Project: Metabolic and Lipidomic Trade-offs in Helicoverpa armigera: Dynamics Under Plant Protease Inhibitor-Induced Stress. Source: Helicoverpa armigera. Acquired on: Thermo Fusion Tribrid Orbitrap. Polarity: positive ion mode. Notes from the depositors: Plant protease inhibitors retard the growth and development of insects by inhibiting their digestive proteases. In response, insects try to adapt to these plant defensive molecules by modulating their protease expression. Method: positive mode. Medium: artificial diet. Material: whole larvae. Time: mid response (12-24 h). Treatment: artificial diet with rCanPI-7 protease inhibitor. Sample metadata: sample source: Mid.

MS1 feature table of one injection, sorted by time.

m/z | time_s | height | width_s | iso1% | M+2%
878.753 | 934 | 2.4e5 | 9 | - | -
1153.012 | 934 | 2.1e5 | 22 | 78 | -
860.808 | 934 | 1.4e5 | 13 | - | -
844.741 | 934 | 1.1e5 | 15 | - | -
1045.765 | 934 | 1.0e5 | 11 | - | -
830.798 | 934 | 7.7e4 | 9 | - | -
279.159 | 934 | 7.1e4 | 129 | - | -
816.650 | 934 | 7.0e4 | 27 | - | -
961.821 | 936 | 8.9e5 | 15 | 66 | -
923.806 | 936 | 6.9e5 | 13 | 64 | -
897.791 | 936 | 4.2e5 | 9 | - | -
949.821 | 936 | 2.3e5 | 13 | 55 | -
912.838 | 936 | 2.3e5 | 13 | - | -
913.841 | 936 | 2.2e5 | 16 | - | -
869.757 | 936 | 1.8e5 | 25 | - | -
856.813 | 936 | 1.7e5 | 9 | - | -
899.749 | 936 | 1.4e5 | 13 | 51 | -
922.792 | 936 | 1.3e5 | 7 | - | -
967.748 | 936 | 1.2e5 | 15 | 77 | -
700.629 | 936 | 1.1e5 | 40 | 52 | -
1102.021 | 936 | 1.1e5 | 11 | - | -
283.175 | 936 | 6.2e4 | 73 | - | -
888.840 | 937 | 6.9e5 | 20 | 61 | -
975.836 | 937 | 2.2e5 | 13 | 87 | -
925.763 | 937 | 1.8e5 | 15 | - | -
1018.939 | 937 | 9.4e4 | 18 | 80 | -
666.619 | 937 | 9.3e4 | 9 | - | -
914.855 | 939 | 5.0e5 | 22 | 60 | -
1155.028 | 939 | 3.5e5 | 14 | 80 | -
1181.043 | 939 | 2.7e5 | 13 | 82 | -
862.823 | 939 | 2.2e5 | 18 | 65 | -
906.781 | 939 | 1.6e5 | 7 | - | -
570.459 | 939 | 1.1e5 | 136 | - | -
842.665 | 939 | 1.1e5 | 27 | 61 | -
1101.016 | 939 | 9.2e4 | 18 | - | -
828.686 | 939 | 8.6e4 | 25 | - | -
836.808 | 939 | 7.3e4 | 11 | - | -
1010.913 | 941 | 1.1e6 | 16 | 83 | 41
882.842 | 941 | 8.4e5 | 13 | - | -
932.918 | 941 | 3.7e5 | 9 | - | -
